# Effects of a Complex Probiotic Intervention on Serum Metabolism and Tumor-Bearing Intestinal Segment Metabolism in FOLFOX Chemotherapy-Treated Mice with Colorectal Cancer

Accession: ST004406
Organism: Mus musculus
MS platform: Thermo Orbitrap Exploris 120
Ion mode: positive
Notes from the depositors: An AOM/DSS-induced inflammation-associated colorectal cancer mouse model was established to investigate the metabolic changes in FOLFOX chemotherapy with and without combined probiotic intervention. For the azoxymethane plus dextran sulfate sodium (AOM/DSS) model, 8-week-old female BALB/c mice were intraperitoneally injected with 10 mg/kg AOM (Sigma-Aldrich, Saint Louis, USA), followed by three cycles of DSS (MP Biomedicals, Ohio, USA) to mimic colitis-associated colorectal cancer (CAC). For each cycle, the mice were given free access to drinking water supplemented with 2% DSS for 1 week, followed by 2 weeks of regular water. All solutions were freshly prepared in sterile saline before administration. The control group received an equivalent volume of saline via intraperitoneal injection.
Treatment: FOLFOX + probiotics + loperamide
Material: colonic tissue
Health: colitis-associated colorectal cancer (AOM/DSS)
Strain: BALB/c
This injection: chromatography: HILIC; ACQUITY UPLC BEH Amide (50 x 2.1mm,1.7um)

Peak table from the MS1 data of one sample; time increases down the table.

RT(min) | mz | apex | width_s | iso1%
2.85 | 898.084 | 3.5e5 | 4 | -
2.85 | 649.054 | 3.2e5 | 5 | -
2.85 | 718.553 | 2.9e5 | 4 | -
2.85 | 650.051 | 2.7e5 | 7 | -
2.85 | 585.551 | 2.5e5 | 3 | -
2.85 | 710.565 | 2.3e5 | 5 | -
2.87 | 243.101 | 2.3e6 | 3 | 9
2.87 | 204.995 | 1.6e6 | 11 | -
2.87 | 618.145 | 1.2e6 | 3 | -
2.87 | 330.010 | 1.1e6 | 9 | -
2.87 | 743.159 | 7.9e5 | 3 | -
2.87 | 291.137 | 7.7e5 | 3 | -
2.87 | 288.983 | 7.2e5 | 7 | -
2.87 | 325.162 | 6.7e5 | 4 | -
2.87 | 147.113 | 5.8e5 | 14 | -
2.87 | 143.118 | 4.2e5 | 3 | -
2.87 | 202.107 | 3.8e5 | 3 | -
2.87 | 525.044 | 3.0e5 | 8 | -
2.87 | 314.136 | 2.3e5 | 3 | -
2.88 | 398.033 | 1.5e6 | 9 | 8
2.88 | 114.066 | 1.4e6 | 15 | -
2.88 | 73.084 | 1.3e6 | 4 | -
2.88 | 265.070 | 9.5e5 | 3 | 15
2.88 | 273.006 | 5.3e5 | 9 | -
2.88 | 371.265 | 4.6e5 | 8 | -
2.88 | 200.077 | 4.5e5 | 3 | -
2.88 | 390.085 | 3.3e5 | 3 | -
2.88 | 377.182 | 3.2e5 | 3 | -
2.88 | 101.071 | 3.0e5 | 13 | -
2.88 | 241.103 | 2.9e5 | 4 | -
2.88 | 219.097 | 2.9e5 | 6 | -
2.88 | 183.076 | 2.7e5 | 13 | -
2.89 | 233.113 | 5.9e5 | 3 | -
2.89 | 313.162 | 3.4e5 | 3 | -
2.89 | 420.001 | 2.2e5 | 5 | -
2.90 | 242.150 | 9.6e5 | 3 | -
2.90 | 278.117 | 8.9e5 | 3 | -
2.90 | 264.101 | 6.4e5 | 3 | -
2.90 | 202.053 | 4.8e5 | 2 | -
2.90 | 310.965 | 3.7e5 | 5 | -
2.90 | 331.234 | 3.4e5 | 7 | -
2.90 | 352.124 | 3.2e5 | 5 | -
2.90 | 420.017 | 3.1e5 | 5 | -
2.90 | 212.091 | 2.8e5 | 4 | -
2.90 | 256.133 | 2.6e5 | 3 | -
2.91 | 274.187 | 1.7e6 | 5 | 12
2.91 | 131.094 | 3.4e5 | 9 | -
2.91 | 123.044 | 3.3e5 | 3 | -
2.91 | 483.202 | 2.9e5 | 2 | -
2.91 | 223.031 | 2.7e5 | 3 | -
2.91 | 245.972 | 2.3e5 | 5 | -
2.91 | 224.150 | 2.2e5 | 5 | -
2.92 | 162.112 | 2.9e6 | 3 | -
2.92 | 124.024 | 1.7e6 | 8 | 12
2.92 | 83.060 | 1.7e6 | 15 | -
2.92 | 106.086 | 1.6e6 | 3 | -
2.92 | 119.118 | 1.5e6 | 5 | -
2.92 | 316.186 | 1.4e6 | 4 | 13
2.92 | 169.986 | 9.7e5 | 6 | -
2.92 | 136.076 | 9.4e5 | 3 | -
2.92 | 200.023 | 8.6e5 | 8 | -
2.92 | 433.248 | 7.1e5 | 3 | -
2.92 | 174.112 | 6.7e5 | 3 | -
2.92 | 310.140 | 6.6e5 | 3 | -
2.92 | 329.065 | 5.9e5 | 3 | -
2.92 | 147.044 | 5.9e5 | 3 | -
2.92 | 185.960 | 5.5e5 | 6 | -
2.92 | 272.160 | 5.1e5 | 3 | -
2.92 | 345.043 | 4.8e5 | 3 | -
2.92 | 97.076 | 4.8e5 | 15 | -
2.92 | 264.071 | 4.8e5 | 3 | -
2.92 | 98.975 | 4.3e5 | 9 | -
2.92 | 274.274 | 3.7e5 | 17 | -
2.92 | 164.109 | 3.3e5 | 7 | -
2.92 | 85.076 | 3.1e5 | 10 | -
2.92 | 286.053 | 2.9e5 | 3 | -
2.92 | 280.049 | 2.6e5 | 3 | -
2.92 | 168.025 | 2.6e5 | 7 | -
2.92 | 98.071 | 2.4e5 | 15 | -
2.92 | 101.107 | 2.3e5 | 9 | -
2.92 | 367.024 | 2.3e5 | 3 | -
2.93 | 315.092 | 1.9e6 | 4 | -
2.93 | 145.133 | 1.8e6 | 3 | -
2.93 | 141.066 | 1.7e6 | 3 | -
2.93 | 309.138 | 1.6e6 | 4 | -
2.93 | 129.113 | 1.1e6 | 9 | -
2.93 | 171.149 | 9.0e5 | 19 | -
2.93 | 170.081 | 7.2e5 | 3 | -
2.93 | 188.128 | 6.7e5 | 6 | -
2.93 | 188.074 | 5.5e5 | 5 | -
2.93 | 180.102 | 4.2e5 | 5 | -
2.93 | 184.003 | 4.1e5 | 6 | -
2.93 | 192.123 | 3.8e5 | 17 | -
2.93 | 170.063 | 3.5e5 | 5 | -
2.93 | 142.086 | 2.4e5 | 14 | -
2.94 | 318.191 | 1.4e6 | 3 | -
2.94 | 220.118 | 7.3e5 | 3 | -
2.94 | 161.128 | 7.2e5 | 3 | -
2.94 | 326.207 | 4.3e5 | 9 | -
2.94 | 225.207 | 3.0e5 | 17 | -
